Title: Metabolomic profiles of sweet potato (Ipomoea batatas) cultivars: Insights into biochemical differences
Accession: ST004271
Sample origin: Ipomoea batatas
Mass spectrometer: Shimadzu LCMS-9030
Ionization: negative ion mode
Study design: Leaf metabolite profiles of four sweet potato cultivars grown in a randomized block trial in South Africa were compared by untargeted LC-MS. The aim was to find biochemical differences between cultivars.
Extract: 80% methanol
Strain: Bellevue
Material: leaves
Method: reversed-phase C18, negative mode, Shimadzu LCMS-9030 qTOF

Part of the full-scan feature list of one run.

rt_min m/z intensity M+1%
4.04 681.2207 1.9e3 -
4.04 543.2095 1.2e3 -
4.04 711.1237 1.1e3 -
4.04 577.1063 1.0e3 -
4.04 627.1758 9.9e2 -
4.04 515.7229 9.9e2 -
4.04 537.2058 9.4e2 -
4.04 511.1835 8.9e2 -
4.04 710.1822 8.7e2 -
4.05 431.1362 2.9e3 -
4.05 597.3887 2.2e3 42
4.05 508.2919 1.8e3 -
4.05 309.1016 1.3e3 -
4.05 553.2294 1.1e3 -
4.05 625.2468 1.0e3 -
4.05 509.2175 9.5e2 -
4.05 191.0192 9.4e2 -
4.05 843.2758 8.8e2 -
4.05 259.1184 8.4e2 -
4.05 435.0969 2.1e3 -
4.05 659.2605 1.8e3 -
4.05 599.2027 1.3e3 -
4.05 539.1141 1.1e3 -
4.05 515.5664 8.2e2 -
4.06 565.2316 1.4e3 -
4.06 595.2062 1.3e3 -
4.06 431.1927 1.2e3 -
4.06 741.2433 1.2e3 -
4.06 769.1656 9.8e2 -
4.06 520.2446 2.6e3 -
4.06 477.2351 2.3e3 -
4.06 550.2506 1.8e3 -
4.06 609.2210 1.7e3 61
4.06 515.3643 1.4e3 -
4.06 563.1357 9.2e2 -
4.06 551.2720 8.5e2 -
4.06 419.1930 3.2e3 -
4.06 415.1982 1.7e3 31
4.06 617.2230 9.2e2 -
4.06 187.0973 8.2e2 -
4.06 639.1403 8.2e2 -
4.07 578.1978 1.5e3 -
4.07 587.2349 1.3e3 -
4.07 501.1359 1.2e3 -
4.07 695.1974 1.1e3 -
4.07 515.4735 8.9e2 -
4.07 455.1607 8.5e2 -
4.07 765.2610 8.3e2 -
4.07 469.1704 2.4e3 38
4.07 652.2168 1.5e3 -
4.07 547.1742 1.3e3 -
4.07 677.3083 1.3e3 -
4.07 523.1827 8.7e2 -
4.07 677.2558 8.3e2 -
4.07 331.1221 8.2e2 -
4.07 562.1305 1.8e3 -
4.07 519.1417 1.7e3 -
4.07 539.2262 1.3e3 -
4.08 430.1557 2.3e3 -
4.08 551.2610 2.2e3 -
4.08 229.1445 2.0e3 -
4.08 457.1153 1.2e3 -
4.08 457.2095 1.0e3 -
4.08 803.2262 1.0e3 -
4.08 682.2252 9.5e2 -
4.08 927.2617 8.6e2 -
4.08 495.1520 1.7e3 32
4.08 471.2208 1.5e3 -
4.08 550.2421 1.5e3 -
4.08 611.1181 1.0e3 -
4.08 610.2199 1.0e3 -
4.08 509.2100 9.9e2 -
4.08 585.2229 9.4e2 -
4.08 613.1949 8.7e2 -
4.08 607.2990 8.1e2 -
4.08 623.1437 2.8e3 -
4.08 551.2549 2.3e3 34
4.08 785.2278 1.8e3 -
4.08 435.1300 1.6e3 -
4.08 555.2097 1.5e3 -
4.08 516.2448 1.2e3 -
4.08 437.1457 1.1e3 -
4.08 581.2139 1.1e3 -
4.08 405.1753 8.9e2 -
4.08 505.1383 8.3e2 -
4.08 657.2233 8.2e2 -
4.09 417.2136 2.6e3 30
4.09 451.0911 1.3e3 -
4.09 413.1134 1.1e3 -
4.09 701.2468 2.0e3 -
4.09 589.2499 1.9e3 -
4.09 707.1995 1.7e3 -
4.09 516.2269 1.3e3 47
4.09 565.1989 1.1e3 -
4.09 465.1988 8.6e2 -
4.10 287.0959 2.0e3 21
4.10 633.2209 1.3e3 -
4.10 569.1197 1.2e3 -
4.10 625.2383 1.2e3 -
4.10 470.2251 1.1e3 -
4.10 383.1364 1.0e3 -
4.10 367.1414 9.8e2 -
4.10 647.1430 9.5e2 -
4.10 593.2790 2.5e3 -
4.10 636.2397 1.6e3 -
4.10 845.3827 1.4e3 -
4.10 535.1827 1.3e3 -
4.10 624.1462 9.8e2 -
4.10 697.2168 9.6e2 -
4.10 625.3094 8.4e2 -
4.10 661.1588 1.3e3 -
4.10 493.1756 1.1e3 -
4.10 289.0730 9.1e2 -
4.11 519.1886 3.2e3 -
4.11 249.0619 2.8e3 -
4.11 591.2556 2.8e3 35
4.11 637.2505 1.9e3 37
4.11 663.1947 1.6e3 44
4.11 621.3134 1.5e3 -
4.11 545.2622 1.3e3 -
4.11 414.1499 1.1e3 -
4.11 819.2577 9.8e2 -
4.11 965.2699 1.2e3 -
4.11 603.1757 1.1e3 -
4.11 509.1056 1.1e3 -
4.11 666.2985 9.8e2 -
4.11 613.1977 9.8e2 -
4.11 869.3334 1.2e3 -
4.11 553.1317 1.2e3 -
4.12 395.1417 1.6e3 -
4.12 532.2849 1.2e3 -
4.12 829.1283 1.1e3 -
4.12 913.1435 2.2e3 35
4.12 629.1276 1.4e3 -
4.12 547.2773 1.1e3 -
4.12 593.1454 1.1e3 -
4.12 520.1923 1.0e3 -
4.12 967.2736 8.9e2 -
4.13 949.1507 1.8e3 -
4.13 534.1599 1.4e3 -
4.13 735.2724 1.2e3 -
4.13 933.1179 9.2e2 -
4.13 915.2618 9.1e2 -
4.13 915.2023 8.4e2 -
4.13 829.2615 8.3e2 -
4.13 553.1343 1.7e3 42
4.13 941.1840 1.6e3 -
4.13 565.1948 1.3e3 -
4.14 411.1667 2.1e3 -
4.14 666.2888 1.2e3 -
4.14 395.4901 1.0e3 -
4.14 659.1670 2.0e3 44
4.14 373.1869 2.0e3 -
4.14 950.1538 1.1e3 -
4.14 413.2190 1.5e3 -
4.14 555.1495 1.3e3 -
4.14 975.2278 1.1e3 -
4.14 551.2498 1.0e3 -
4.14 827.0227 8.5e2 -
4.15 893.1848 2.2e3 -
4.15 787.2868 2.2e3 49
4.15 925.1531 1.6e3 -
4.15 395.2149 1.4e3 -
4.15 942.1888 8.7e2 -
4.15 765.2679 8.1e2 -
4.15 813.0072 3.3e3 44
4.15 665.2867 2.9e3 -
4.15 643.2089 8.4e2 -
4.15 416.9908 3.4e3 -
4.15 641.2496 2.5e3 34
4.15 462.9963 1.9e3 -
4.15 823.5582 1.8e3 40
4.15 723.3644 1.2e3 -
4.15 971.3971 1.0e3 -
4.15 300.0276 9.5e2 -
4.16 314.9709 2.1e3 -
4.16 894.1864 1.2e3 -
4.17 603.2095 3.0e3 41
4.17 946.6009 1.9e3 37
4.17 313.0359 1.1e3 -
4.17 447.0951 1.1e3 -
4.17 727.2514 1.1e3 -
4.17 395.2500 1.1e3 -
4.17 547.2228 9.5e2 -
4.17 392.9925 1.8e3 39
4.17 667.3178 1.3e3 -
4.17 395.2236 1.2e3 -
4.17 499.1744 1.1e3 -
4.17 638.2911 9.6e2 -
4.17 395.5927 9.1e2 -
4.17 333.1094 8.5e2 -
4.17 395.5117 8.5e2 -
4.18 577.2841 2.2e3 -
4.18 536.2555 1.5e3 54
4.18 945.5975 3.1e3 -
4.18 519.1160 2.7e3 40
4.18 637.2887 2.3e3 -
4.18 291.1267 1.0e3 -
4.18 905.1825 1.0e3 64
4.18 567.2087 9.9e2 -
